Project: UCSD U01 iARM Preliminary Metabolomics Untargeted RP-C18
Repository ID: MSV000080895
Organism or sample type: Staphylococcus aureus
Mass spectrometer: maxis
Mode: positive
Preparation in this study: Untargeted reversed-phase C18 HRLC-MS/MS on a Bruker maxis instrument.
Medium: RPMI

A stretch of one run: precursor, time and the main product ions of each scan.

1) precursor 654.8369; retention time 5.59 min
ProductMz	Abundance [%]
474.744	100
213.158	74
114.092	66
344.180	44
234.134	41
198.113	41
241.154	39
475.245	38
426.214	36
342.181	34
216.124	32
245.114	30
455.263	29
120.082	28

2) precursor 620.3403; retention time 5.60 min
ProductMz	Abundance [%]
540.006	100
477.987	46
558.017	30
455.987	28
230.113	26
475.990	25
393.970	22
413.976	18
415.972	17
331.953	15
211.179	15
125.992	13
289.942	11
541.006	11

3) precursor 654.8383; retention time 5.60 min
ProductMz	Abundance [%]
213.158	100
120.082	76
245.116	58
216.121	56
297.180	56
114.091	54
234.133	53
474.742	51
475.242	51
217.136	49
583.328	44
342.182	43
426.218	40
167.119	36

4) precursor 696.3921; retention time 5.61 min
ProductMz	Abundance [%]
245.114	100
200.138	58
342.178	49
583.318	44
120.081	29
455.262	27
183.111	22
584.321	21
211.183	20
427.269	20
360.188	19
217.132	18
138.127	18
227.102	17

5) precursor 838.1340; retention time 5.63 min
ProductMz	Abundance [%]
245.113	100
821.414	29
455.261	26
583.322	23
197.127	22
453.245	21
342.177	18
584.326	18
340.158	18
827.426	17
226.115	17
209.090	16
653.359	15
223.142	14

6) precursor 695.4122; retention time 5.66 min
ProductMz	Abundance [%]
138.128	100
695.411	93
285.195	82
383.230	42
313.190	32
229.154	32
286.193	28
188.143	16
598.357	14
314.193	13
200.137	11
384.225	9
166.125	9
467.264	8

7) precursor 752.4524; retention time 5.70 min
ProductMz	Abundance [%]
311.196	100
424.280	85
523.349	74
283.198	46
425.282	32
230.113	31
200.139	25
245.115	24
326.206	24
230.155	21
329.187	19
229.153	19
228.138	17
365.223	17

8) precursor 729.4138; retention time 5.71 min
ProductMz	Abundance [%]
344.182	100
200.138	83
227.103	65
583.323	55
342.180	47
584.323	44
229.118	43
199.109	39
455.263	39
245.129	35
228.133	31
211.139	31
195.111	28
197.128	28

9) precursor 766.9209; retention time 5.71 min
ProductMz	Abundance [%]
409.207	100
508.274	88
344.181	85
583.323	79
381.211	64
410.208	59
169.134	53
227.102	36
455.264	34
310.138	32
584.324	32
199.108	30
292.129	27
509.282	24

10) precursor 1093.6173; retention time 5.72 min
ProductMz	Abundance [%]
344.181	100
926.495	31
583.320	25
927.497	20
227.101	19
345.184	17
199.109	12
229.117	11
455.266	11
638.358	10
472.239	10
247.128	9
1032.608	9
454.224	8

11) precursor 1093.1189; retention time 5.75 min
ProductMz	Abundance [%]
344.180	100
926.498	41
227.100	39
927.504	29
583.322	23
1032.607	17
345.183	17
472.291	13
472.239	13
308.193	12
638.357	12
228.108	9
473.239	9
764.427	9

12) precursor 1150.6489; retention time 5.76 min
ProductMz	Abundance [%]
583.322	100
926.497	89
927.500	40
807.473	38
1150.649	31
584.326	25
455.264	24
808.475	21
342.180	15
472.239	14
225.159	12
344.181	12
928.505	11
585.324	11

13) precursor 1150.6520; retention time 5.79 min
ProductMz	Abundance [%]
583.323	100
926.498	89
584.326	58
1150.651	39
927.503	37
455.264	33
807.476	33
808.474	26
344.179	20
225.159	19
928.502	19
472.240	18
342.181	17
585.326	15

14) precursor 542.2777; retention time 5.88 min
ProductMz	Abundance [%]
285.195	100
138.128	93
229.153	56
188.143	48
313.191	31
286.199	24
139.131	16
283.200	15
444.286	15
155.081	12
136.078	9
213.083	9
189.146	9
252.135	8

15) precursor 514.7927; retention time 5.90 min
ProductMz	Abundance [%]
211.180	100
217.132	43
239.175	37
229.154	32
245.126	29
98.096	22
240.184	18
499.286	17
402.233	17
176.074	16
230.158	15
399.200	15
227.146	14
241.032	13

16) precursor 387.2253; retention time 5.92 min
ProductMz	Abundance [%]
387.225	100
272.149	25
227.153	21
159.093	21
171.090	19
271.143	16
126.126	14
185.106	12
158.082	12
157.074	11
244.132	11
157.099	10
364.183	9
246.146	9

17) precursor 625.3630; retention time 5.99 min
ProductMz	Abundance [%]
622.029	100
623.031	35
540.004	15
541.007	6
477.987	6
558.017	5
455.988	4

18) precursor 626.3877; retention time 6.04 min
ProductMz	Abundance [%]
623.031	100
624.032	38
360.191	27
541.005	26
263.139	15
267.203	12
361.194	11
540.008	10
559.007	10
622.025	9
140.146	9
291.938	8
247.934	8
542.013	8

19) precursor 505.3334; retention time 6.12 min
ProductMz	Abundance [%]
505.333	100
111.100	3
124.112	3
130.070	3
127.138	3
368.803	3
265.231	3
176.069	3
350.758	3
84.962	3
340.194	3
162.012	2
407.105	2
151.124	2

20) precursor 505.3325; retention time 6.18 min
ProductMz	Abundance [%]
505.333	100
140.143	15
138.129	13
251.218	9
369.014	9
188.142	9
189.108	8
215.057	8
229.157	8
369.185	8
132.107	8
456.685	8
389.059	8
405.983	8

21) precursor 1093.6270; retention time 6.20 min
ProductMz	Abundance [%]
827.428	100
583.320	90
828.430	49
455.264	47
1093.628	41
584.326	29
849.519	27
267.205	17
829.437	17
342.182	16
850.528	16
456.268	14
239.210	13
585.326	12

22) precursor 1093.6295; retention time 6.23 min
ProductMz	Abundance [%]
827.427	100
583.319	63
584.321	32
828.434	31
455.262	28
1093.638	16
472.290	15
239.211	15
342.183	15
829.444	14
267.206	11
245.115	11
584.434	10
849.519	10

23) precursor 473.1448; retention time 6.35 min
ProductMz	Abundance [%]
473.144	100
409.174	95
410.176	25
411.180	8
181.026	4
229.155	4
218.202	4

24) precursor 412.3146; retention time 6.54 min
ProductMz	Abundance [%]
154.160	100
253.227	22
140.147	21
155.165	16
154.191	10
285.984	10
182.100	9
355.239	8
118.975	8
267.243	8
299.249	8
98.059	8
247.055	8
84.095	8

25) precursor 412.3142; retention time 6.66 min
ProductMz	Abundance [%]
119.086	100
140.146	21
267.108	21
210.221	20
135.078	19
91.059	17
239.802	15
154.162	14
165.101	14
253.238	14
169.151	13
149.056	13
351.142	13
115.053	12

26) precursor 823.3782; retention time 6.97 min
ProductMz	Abundance [%]
437.192	100
438.195	28
409.177	13
439.196	8
303.112	6
437.264	5
590.742	5
529.508	4

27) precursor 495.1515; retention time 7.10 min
ProductMz	Abundance [%]
437.193	100
438.200	23
437.253	10
142.998	10
126.945	6
457.094	6
423.213	6
424.089	6
214.038	6
149.943	6
209.082	6
439.203	6
341.039	6
157.103	6

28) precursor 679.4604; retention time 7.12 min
ProductMz	Abundance [%]
679.458	100
437.189	14
310.386	6
206.963	5
205.020	5
273.014	5
634.802	5
131.034	5
98.987	5
459.012	5
660.006	5
145.826	5
172.075	5
230.112	5

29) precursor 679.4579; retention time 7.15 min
ProductMz	Abundance [%]
679.459	100
438.193	11
450.783	8
437.201	7
315.189	7
580.174	7
115.959	7
158.081	7
135.007	6
390.162	6
361.071	6
487.561	6
222.885	6
659.066	6

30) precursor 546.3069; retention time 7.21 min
ProductMz	Abundance [%]
119.085	100
135.080	20
437.191	20
147.077	19
132.099	14
188.963	14
415.215	14
511.114	13
251.056	12
86.098	12
129.053	12
253.196	12
94.042	11
107.084	11

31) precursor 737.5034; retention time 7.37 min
ProductMz	Abundance [%]
737.501	100
287.007	7
437.188	7
89.061	6
453.158	4
259.172	4
103.038	4
120.090	4
121.102	4
487.298	4
545.023	4
239.211	4
479.400	4
215.200	4

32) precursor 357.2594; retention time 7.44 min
ProductMz	Abundance [%]
357.260	100
264.198	20
131.052	9
270.095	8
294.198	8
277.215	8
173.130	7
331.901	7
135.118	7
175.033	7
233.001	7
311.954	6
250.915	6
260.098	6

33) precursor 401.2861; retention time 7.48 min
ProductMz	Abundance [%]
401.288	100
296.295	63
297.294	21
83.088	15
125.995	14
242.282	11
376.956	11
251.933	10
319.221	10
376.212	10
239.231	10
193.096	9
292.948	9
133.972	9

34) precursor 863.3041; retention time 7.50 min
ProductMz	Abundance [%]
622.028	100
242.283	63
623.028	16
243.289	15
624.033	7
371.159	6
540.006	6
328.191	5
407.169	5
422.203	5
175.037	4
169.055	4
423.193	4
100.946	4

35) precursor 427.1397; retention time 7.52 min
ProductMz	Abundance [%]
371.162	100
427.141	73
410.339	29
389.171	24
405.164	24
130.088	22
132.101	21
102.068	21
129.068	19
107.086	18
367.975	18
372.172	17
163.109	17
315.196	17

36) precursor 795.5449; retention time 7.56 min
ProductMz	Abundance [%]
795.544	100
732.936	7
163.029	6
175.137	6
107.969	6
537.410	6
118.969	6
439.238	6
306.762	6
669.735	6
223.086	6
352.817	6
371.166	6
227.011	5

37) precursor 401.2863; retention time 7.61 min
ProductMz	Abundance [%]
401.285	100
283.262	27
399.301	13
375.942	12
332.944	11
133.064	11
128.072	11
97.103	11
121.035	11
249.179	10
115.964	10
133.976	10
254.923	10
393.960	9

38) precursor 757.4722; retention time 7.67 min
ProductMz	Abundance [%]
757.469	100
581.042	16
644.005	16
157.180	15
127.079	15
693.065	15
171.104	14
337.113	13
351.969	13
462.182	13
297.114	12
581.641	12
607.932	12
134.084	11

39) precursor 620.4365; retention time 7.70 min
ProductMz	Abundance [%]
540.005	100
558.016	37
477.987	37
393.967	25
475.993	23
455.987	20
541.012	20
415.973	16
413.978	16
331.954	15
289.942	14
351.960	9
291.938	8
373.964	7

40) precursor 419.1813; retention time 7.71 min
ProductMz	Abundance [%]
419.181	100
321.141	17
146.983	16
221.054	13
285.107	8
203.046	8
141.091	4
355.259	3
260.280	3
115.140	3
381.319	3
161.092	3
336.144	3
326.200	3

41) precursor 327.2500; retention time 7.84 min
ProductMz	Abundance [%]
327.250	100
186.221	11
187.228	3
189.128	2
222.197	2
109.075	2
309.022	2
119.081	2
293.350	2
181.079	2
142.189	2
281.228	2
106.075	2
158.039	2

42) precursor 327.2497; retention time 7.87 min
ProductMz	Abundance [%]
327.251	100
186.223	60
176.061	13
297.190	12
80.957	12
179.103	11
313.146	11
165.109	10
155.017	9
209.085	9
154.014	9
184.203	9
207.138	9
171.044	9

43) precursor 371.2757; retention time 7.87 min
ProductMz	Abundance [%]
371.276	100
324.327	13
350.204	10
177.113	8
138.087	7
326.663	7
95.088	7
255.130	7
78.876	7
121.064	7
124.085	7
156.996	7
171.997	7
206.089	7

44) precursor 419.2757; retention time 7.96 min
ProductMz	Abundance [%]
419.275	100
381.169	7
293.132	5
366.159	5
288.112	4
187.080	3
174.018	3
212.096	3
321.142	3
289.187	2
127.043	2
395.223	2
257.070	2
286.113	2

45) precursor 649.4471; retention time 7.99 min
ProductMz	Abundance [%]
649.445	100
579.225	47
393.084	20
337.022	13
647.413	13
597.236	11
340.862	11
541.179	11
635.284	11
91.055	10
461.136	9
467.088	9
447.202	8
145.099	8

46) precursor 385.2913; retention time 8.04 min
ProductMz	Abundance [%]
385.291	100
341.189	12
87.071	8
268.331	7
97.089	7
289.089	7
115.972	7
329.165	7
140.900	7
278.281	7
201.131	6
230.113	6
267.056	6
272.932	6

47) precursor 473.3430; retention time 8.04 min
ProductMz	Abundance [%]
473.344	100
386.183	5
153.070	5
165.132	4
173.072	4
286.149	4
135.002	4
259.133	4
163.046	4
261.223	4
115.089	4
119.085	4
121.011	4
410.188	4

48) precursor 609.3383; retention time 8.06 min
ProductMz	Abundance [%]
609.337	100
607.321	7
104.995	4
279.134	3
88.049	3
309.199	3
294.843	3
438.988	3
478.583	3
370.164	3
423.005	3
343.238	3
455.257	3
321.242	3

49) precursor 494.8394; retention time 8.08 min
ProductMz	Abundance [%]
133.086	100
102.068	68
89.061	66
177.114	61
144.080	43
221.140	26
261.018	23
134.087	23
183.218	23
333.199	22
482.269	22
151.983	22
163.109	21
144.055	21

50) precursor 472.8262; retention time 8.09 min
ProductMz	Abundance [%]
177.112	100
133.087	63
89.061	59
325.309	52
437.243	51
199.093	36
80.054	32
384.708	32
471.317	31
121.062	29
393.211	28
439.230	28
226.042	27
126.144	26

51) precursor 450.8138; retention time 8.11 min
ProductMz	Abundance [%]
133.086	100
322.758	41
437.238	40
177.116	33
117.094	31
122.096	31
148.034	31
143.093	29
89.061	28
222.134	28
80.056	28
124.085	28
121.101	27
106.063	26

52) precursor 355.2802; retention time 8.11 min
ProductMz	Abundance [%]
355.282	100
230.137	16
147.094	8
101.042	8
114.102	8
176.067	7
137.096	7
119.086	7
142.941	7
239.171	7
207.209	6
158.965	6
189.130	6
324.296	6

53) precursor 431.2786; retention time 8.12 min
ProductMz	Abundance [%]
431.278	100
133.089	39
89.063	22
287.148	22
429.337	22
191.071	21
207.075	21
133.064	20
176.072	20
414.478	19
369.273	19
375.194	18
189.043	18
333.195	17

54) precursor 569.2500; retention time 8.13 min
ProductMz	Abundance [%]
569.250	100
435.176	5
311.313	3
133.083	3
419.192	2
263.125	2
89.061	2
192.130	2
469.373	2
90.066	2
436.180	2
135.080	2
309.330	2
163.074	2

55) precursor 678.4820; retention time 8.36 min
ProductMz	Abundance [%]
678.483	100
676.344	5
675.289	5
98.987	4
619.405	4
663.437	4
615.759	3
365.136	3
675.338	3
353.264	3
566.679	3
288.154	3
457.189	3
367.247	3

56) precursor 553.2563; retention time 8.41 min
ProductMz	Abundance [%]
553.256	100
419.182	7
420.185	3
119.087	2
550.624	2
120.089	1
551.632	1
405.160	1
285.111	1
421.187	1
157.068	1
523.248	1
327.203	1
177.111	1

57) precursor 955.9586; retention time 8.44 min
ProductMz	Abundance [%]
637.306	100
581.243	72
638.309	39
582.246	20
525.179	12
639.312	8
393.087	6
583.248	4

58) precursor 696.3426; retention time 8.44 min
ProductMz	Abundance [%]
581.242	100
637.304	69
659.287	48
582.246	26
638.306	23
525.180	23
393.086	20
337.023	12
526.184	8
639.316	6
583.249	5
523.469	5
394.091	4
660.293	4

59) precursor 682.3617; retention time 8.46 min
ProductMz	Abundance [%]
581.243	100
582.248	47
637.309	47
638.307	38
393.086	27
525.177	24
526.183	22
583.242	16
639.313	14
177.114	14
682.355	14
607.393	13
394.089	13
470.132	12

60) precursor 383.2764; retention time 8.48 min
ProductMz	Abundance [%]
383.276	100
113.017	12
327.296	11
310.236	10
325.321	10
90.976	10
181.077	10
80.949	9
381.281	9
156.096	9
191.181	8
266.095	8
97.068	8
168.083	8

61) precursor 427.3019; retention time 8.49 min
ProductMz	Abundance [%]
427.302	100
321.076	12
425.281	9
328.064	8
266.001	6
135.081	6
150.068	6
175.034	5
148.969	5
148.118	5
329.071	5
147.119	5
349.112	5
408.362	5

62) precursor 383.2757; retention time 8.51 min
ProductMz	Abundance [%]
383.274	100
93.083	11
126.093	10
101.070	10
243.213	9
282.272	9
205.077	9
324.253	9
174.013	8
205.003	8
339.829	8
87.041	8
266.047	8
284.226	8

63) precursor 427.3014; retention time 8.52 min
ProductMz	Abundance [%]
427.303	100
336.004	9
107.091	9
194.988	9
101.084	8
321.154	8
373.104	8
82.949	8
181.022	7
309.135	7
323.141	7
187.075	7
353.867	7
295.127	7

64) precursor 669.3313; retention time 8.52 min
ProductMz	Abundance [%]
369.182	100
181.026	85
613.267	73
313.119	60
669.332	56
557.205	48
370.184	34
614.273	30
245.094	29
227.046	25
283.107	23
189.031	15
558.206	15
199.036	13

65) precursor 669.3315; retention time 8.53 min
ProductMz	Abundance [%]
613.265	100
369.181	100
181.026	85
313.118	75
669.330	63
622.029	49
557.206	41
283.110	37
370.184	37
614.272	35
283.259	28
227.045	25
189.032	25
558.209	21

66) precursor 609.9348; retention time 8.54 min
ProductMz	Abundance [%]
310.311	100
175.135	64
233.173	62
414.293	48
331.207	46
447.294	43
563.367	41
174.070	40
184.895	37
248.158	36
389.250	36
268.930	35
323.313	35
394.810	34

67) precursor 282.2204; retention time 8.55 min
ProductMz	Abundance [%]
282.218	100
116.107	46
134.095	39
240.236	38
102.091	37
211.135	33
144.139	27
239.261	27
240.267	26
130.121	22
163.135	22
213.062	20
187.872	20
193.873	20

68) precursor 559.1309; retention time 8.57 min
ProductMz	Abundance [%]
301.211	100
302.213	15
559.132	13
121.064	8
515.285	7
225.043	6
227.038	6
184.889	5
301.063	5
303.055	5
138.080	5
211.264	5
501.242	5
317.941	5

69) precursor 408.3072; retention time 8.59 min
ProductMz	Abundance [%]
250.177	100
178.119	48
94.027	28
192.135	26
206.155	25
207.155	22
248.166	21
108.045	17
236.165	16
221.168	15
164.103	15
179.140	13
136.071	11
150.088	10

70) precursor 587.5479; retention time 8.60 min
ProductMz	Abundance [%]
587.548	100
177.139	4
558.019	3
585.428	3
80.952	3
471.301	3
585.466	3
474.976	3
541.562	3
585.373	3
140.956	3
155.054	3
189.076	3
144.075	2

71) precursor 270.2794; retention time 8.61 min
ProductMz	Abundance [%]
270.278	100
230.139	17
148.082	12
127.068	8
258.849	8
139.112	8
149.115	8
114.096	7
189.123	7
124.123	7
254.147	7
268.124	7
193.003	7
162.101	7

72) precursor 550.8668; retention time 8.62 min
ProductMz	Abundance [%]
133.069	100
530.350	89
166.104	86
184.890	84
313.195	83
298.346	81
350.368	80
87.047	78
506.531	73
172.075	68
299.059	68
200.132	62
209.155	60
417.246	58

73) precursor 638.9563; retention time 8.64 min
ProductMz	Abundance [%]
117.091	100
175.134	66
310.310	57
353.186	55
233.176	52
165.033	42
393.087	38
525.183	37
637.325	27
446.187	27
581.245	26
637.337	26
255.157	24
562.354	23

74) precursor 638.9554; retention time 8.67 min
ProductMz	Abundance [%]
637.332	100
581.244	82
353.187	68
525.180	64
165.029	53
233.168	53
469.109	49
87.043	46
310.302	45
520.257	45
89.060	44
153.169	40
301.217	39
526.195	38

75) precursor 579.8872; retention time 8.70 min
ProductMz	Abundance [%]
87.046	100
381.296	75
559.359	62
341.186	59
533.322	53
559.865	51
203.126	39
417.249	36
515.319	36
577.483	36
573.664	32
99.042	29
280.265	28
457.266	26

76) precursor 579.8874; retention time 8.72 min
ProductMz	Abundance [%]
87.046	100
417.251	93
559.859	72
163.135	59
559.365	58
133.083	58
281.295	57
99.068	54
381.297	54
203.128	52
283.169	52
120.090	50
282.291	49
225.072	46

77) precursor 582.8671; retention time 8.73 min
ProductMz	Abundance [%]
582.866	100
559.357	29
559.866	21
81.075	19
559.445	19
87.045	18
282.283	18
418.252	17
530.329	16
315.172	16
90.978	16
507.413	15
357.181	15
419.363	15

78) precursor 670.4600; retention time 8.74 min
ProductMz	Abundance [%]
670.457	100
87.043	6
117.093	5
175.137	5
389.249	4
545.369	4
176.136	3
487.330	3
371.241	3
219.212	3
603.401	3
248.945	2
548.549	2
449.299	2

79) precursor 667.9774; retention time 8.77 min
ProductMz	Abundance [%]
622.031	100
117.092	61
175.132	54
233.175	54
389.244	48
115.077	41
255.154	41
430.290	38
353.192	29
313.198	27
646.938	27
564.398	25
200.121	25
186.129	24

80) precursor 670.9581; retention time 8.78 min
ProductMz	Abundance [%]
670.957	100
669.437	18
117.092	10
487.329	7
175.133	6
415.249	6
215.148	5
622.016	5
255.159	5
311.304	5
332.214	5
623.029	5
140.073	4
87.064	4

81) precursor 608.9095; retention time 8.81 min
ProductMz	Abundance [%]
87.046	100
588.387	60
341.190	54
203.132	52
417.250	38
233.172	32
588.885	31
261.171	30
607.380	28
95.084	27
84.095	25
282.281	23
414.249	21
110.018	21

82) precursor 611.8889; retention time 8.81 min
ProductMz	Abundance [%]
611.890	100
588.383	31
609.346	30
588.887	29
87.046	24
573.362	11
610.344	10
291.213	9
203.137	8
429.298	8
183.067	8
589.888	7
566.567	7
363.926	7

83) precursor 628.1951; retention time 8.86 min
ProductMz	Abundance [%]
355.069	100
285.008	58
223.062	52
299.062	52
356.070	34
359.029	27
300.060	25
357.068	21
167.055	18
224.065	17
372.098	16
225.045	16
371.101	16
266.999	15

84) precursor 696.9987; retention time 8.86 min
ProductMz	Abundance [%]
117.092	100
175.133	86
523.470	67
524.477	46
233.175	41
115.075	36
291.216	34
255.154	33
525.481	32
389.247	32
215.146	29
487.324	29
679.457	28
186.123	27

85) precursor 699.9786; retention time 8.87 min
ProductMz	Abundance [%]
699.978	100
698.461	10
117.092	8
255.158	8
311.292	6
313.197	5
175.136	5
233.174	5
234.175	4
524.474	4
429.282	3
291.219	3
371.241	3
680.467	3

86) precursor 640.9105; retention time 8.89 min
ProductMz	Abundance [%]
640.911	100
87.046	41
617.404	19
617.901	18
88.048	13
399.230	10
457.280	10
371.239	8
233.178	8
417.244	8
618.411	7
87.064	7
115.078	7
93.070	7

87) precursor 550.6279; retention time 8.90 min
ProductMz	Abundance [%]
550.629	100
285.814	6
158.968	6
506.523	6
532.386	5
205.055	5
226.075	5
377.189	5
507.296	5
228.160	5
437.293	5
503.163	5
242.847	5
371.167	5

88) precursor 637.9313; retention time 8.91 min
ProductMz	Abundance [%]
87.046	100
617.412	59
203.129	58
117.091	34
96.083	26
175.129	25
99.082	23
533.327	23
88.051	22
606.522	20
341.197	20
634.556	20
204.128	19
618.407	19

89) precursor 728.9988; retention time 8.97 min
ProductMz	Abundance [%]
729.000	100
117.091	11
175.131	10
727.490	9
233.174	9
255.157	4
389.250	4
175.179	4
157.103	4
447.291	4
285.814	3
87.047	3
291.226	3
149.102	3

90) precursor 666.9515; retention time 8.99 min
ProductMz	Abundance [%]
87.046	100
646.425	52
203.127	32
646.929	29
622.029	22
533.337	19
88.050	18
261.168	17
476.286	15
233.175	15
145.087	14
631.390	12
200.117	11
255.161	11

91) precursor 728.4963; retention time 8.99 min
ProductMz	Abundance [%]
728.497	100
117.092	11
175.133	7
313.193	6
115.075	5
157.105	4
186.123	4
176.135	4
87.045	3
563.375	3
505.330	3
291.217	3
447.286	3
331.205	3
